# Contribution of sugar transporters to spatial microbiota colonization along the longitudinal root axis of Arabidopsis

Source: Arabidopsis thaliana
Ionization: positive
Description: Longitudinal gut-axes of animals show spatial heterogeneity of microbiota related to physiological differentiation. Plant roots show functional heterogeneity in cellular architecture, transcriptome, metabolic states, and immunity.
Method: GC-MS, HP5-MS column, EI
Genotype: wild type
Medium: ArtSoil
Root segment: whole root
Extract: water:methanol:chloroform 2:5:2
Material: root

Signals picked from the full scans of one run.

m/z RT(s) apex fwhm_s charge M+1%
399.329 1221 3.7e3 2 1 31
133.019 1222 3.4e3 2 - -
217.097 1224 9.8e3 9 - -
242.099 1224 9.4e3 2 - -
314.138 1224 6.5e3 2 - -
450.215 1224 4.1e3 2 1 44
185.118 1227 1.1e4 2 1 11
230.113 1228 4.1e3 2 - -
257.103 1228 3.6e3 2 1 26
331.160 1228 3.0e4 2 1 36
319.158 1228 2.0e4 2 1 31
129.071 1228 1.9e4 2 - -
129.037 1228 1.6e4 2 1 13
103.057 1228 1.5e4 2 1 10
205.105 1228 1.4e4 2 - -
189.077 1228 1.1e4 2 - -
117.038 1228 8.4e3 2 1 10
155.085 1228 8.3e3 2 - -
133.015 1228 8.1e3 3 - -
305.143 1228 7.6e3 2 - -
245.114 1228 7.6e3 2 - -
229.109 1228 6.6e3 2 - -
157.069 1228 5.6e3 2 - -
291.132 1228 5.5e3 2 - -
133.046 1228 5.3e3 2 - -
143.056 1228 4.8e3 2 - -
345.139 1228 4.4e3 2 - -
259.118 1228 3.8e3 2 1 26
81.034 1228 3.8e3 2 - -
451.219 1228 3.5e3 2 1 42
221.087 1228 6.0e3 2 1 26
435.190 1228 5.6e3 2 1 41
206.102 1228 4.7e3 2 - -
365.169 1228 3.7e3 2 - -
203.093 1228 3.5e3 2 - -
279.129 1228 3.4e3 1 1 29
494.227 1233 6.3e3 1 1 41
361.171 1233 3.2e4 2 1 32
204.101 1233 3.2e4 2 1 23
217.106 1233 2.0e4 2 - -
218.109 1233 5.3e3 2 - -
425.385 1236 1.4e4 2 1 35
440.407 1236 5.7e3 2 1 39
117.037 1236 2.6e4 2 1 11
361.170 1236 1.4e4 2 - -
129.039 1236 1.4e4 2 - -
440.409 1236 6.0e3 2 1 37
217.104 1237 1.3e4 1 - -
319.159 1237 4.4e3 3 1 31
266.029 1237 5.7e3 2 - -
150.056 1237 4.5e3 2 - -
149.057 1238 3.1e4 2 - -
324.992 1238 2.8e4 2 1 32
279.074 1238 1.9e4 2 - -
475.009 1238 1.8e4 2 1 43
339.044 1238 1.7e4 2 1 34
577.130 1238 1.6e4 2 1 58
433.089 1238 1.4e4 2 1 28
205.060 1238 1.3e4 1 - -
534.979 1238 1.3e4 2 1 52
458.978 1238 1.2e4 2 1 44
359.068 1238 1.1e4 2 - -
413.061 1238 1.1e4 2 1 44
145.086 1238 9.2e3 2 - -
225.048 1238 7.5e3 2 1 24
280.076 1238 7.4e3 2 - -
651.152 1238 7.3e3 2 - -
487.080 1238 7.2e3 2 1 50
353.092 1238 7.1e3 2 - -
473.031 1238 6.1e3 2 - -
248.992 1238 6.0e3 3 - -
725.172 1238 5.7e3 2 1 66
206.063 1238 5.4e3 2 - -
652.151 1238 5.3e3 2 - -
563.081 1238 5.0e3 2 - -
323.011 1238 4.5e3 2 1 35
653.149 1238 4.4e3 2 1 49
549.030 1238 4.0e3 2 1 46
265.029 1238 2.3e4 2 - -
399.011 1238 2.0e4 2 1 40
460.960 1238 1.8e4 2 1 41
489.063 1238 1.5e4 2 1 50
191.029 1238 8.9e3 1 - -
131.036 1238 8.8e3 4 - -
131.067 1238 7.5e3 2 - -
299.070 1238 6.8e3 2 1 31
532.996 1238 5.5e3 2 - -
285.046 1238 5.1e3 2 - -
384.971 1238 5.1e3 2 1 38
594.948 1238 4.5e3 2 1 48
219.102 1238 4.4e3 3 - -
518.951 1238 3.6e3 2 1 44
217.100 1244 1.1e4 9 1 25
361.170 1244 9.7e3 3 1 32
327.029 1247 4.0e3 8 - -
361.170 1250 1.4e4 2 1 35
217.100 1250 1.3e4 10 - -
133.019 1253 4.5e3 5 - -
361.171 1254 1.4e4 2 1 30
312.123 1254 5.2e3 2 - -
